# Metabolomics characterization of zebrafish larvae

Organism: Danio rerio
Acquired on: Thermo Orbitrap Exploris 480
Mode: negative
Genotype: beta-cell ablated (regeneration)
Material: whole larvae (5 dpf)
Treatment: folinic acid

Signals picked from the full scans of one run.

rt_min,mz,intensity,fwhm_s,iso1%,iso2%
2.55,771.631,2.3e5,12,-,-
2.55,97.948,1.6e5,5,-,-
2.55,221.039,1.6e5,6,-,-
2.55,510.067,1.2e5,3,-,-
2.55,259.155,1.2e5,3,-,-
2.55,790.502,1.1e5,8,-,-
2.55,405.178,9.8e4,4,-,-
2.55,404.915,8.4e4,3,-,-
2.55,98.059,8.0e4,7,-,-
2.55,368.175,6.5e4,5,-,-
2.55,164.895,6.2e4,26,-,-
2.55,187.098,6.0e4,7,-,-
2.56,267.081,3.0e5,4,-,-
2.56,120.057,2.1e5,6,-,-
2.56,163.076,8.8e4,4,-,-
2.56,410.219,6.5e4,5,-,-
2.58,262.075,6.2e5,5,10,-
2.58,185.118,2.6e5,9,-,-
2.58,209.045,2.5e5,6,-,-
2.58,269.082,2.4e5,5,-,-
2.58,161.489,2.1e5,4,-,-
2.58,273.008,2.0e5,5,-,-
2.58,151.027,1.5e5,3,-,-
2.58,97.948,1.5e5,3,-,-
2.58,252.100,1.2e5,3,-,-
2.58,256.192,1.1e5,3,-,-
2.58,338.128,7.5e4,4,-,-
2.58,313.148,7.3e4,5,-,-
2.58,283.013,6.3e4,3,-,-
2.58,436.216,6.2e4,5,-,-
2.60,820.513,3.2e5,9,46,22
2.60,397.187,3.1e5,5,24,-
2.60,236.105,1.3e5,5,-,-
2.60,359.171,1.3e5,14,-,-
2.60,98.171,1.1e5,3,-,-
2.60,258.992,1.1e5,7,-,-
2.60,396.061,9.7e4,4,-,-
2.60,230.140,9.2e4,3,-,-
2.60,165.023,7.8e4,20,-,-
2.60,325.202,7.6e4,4,-,-
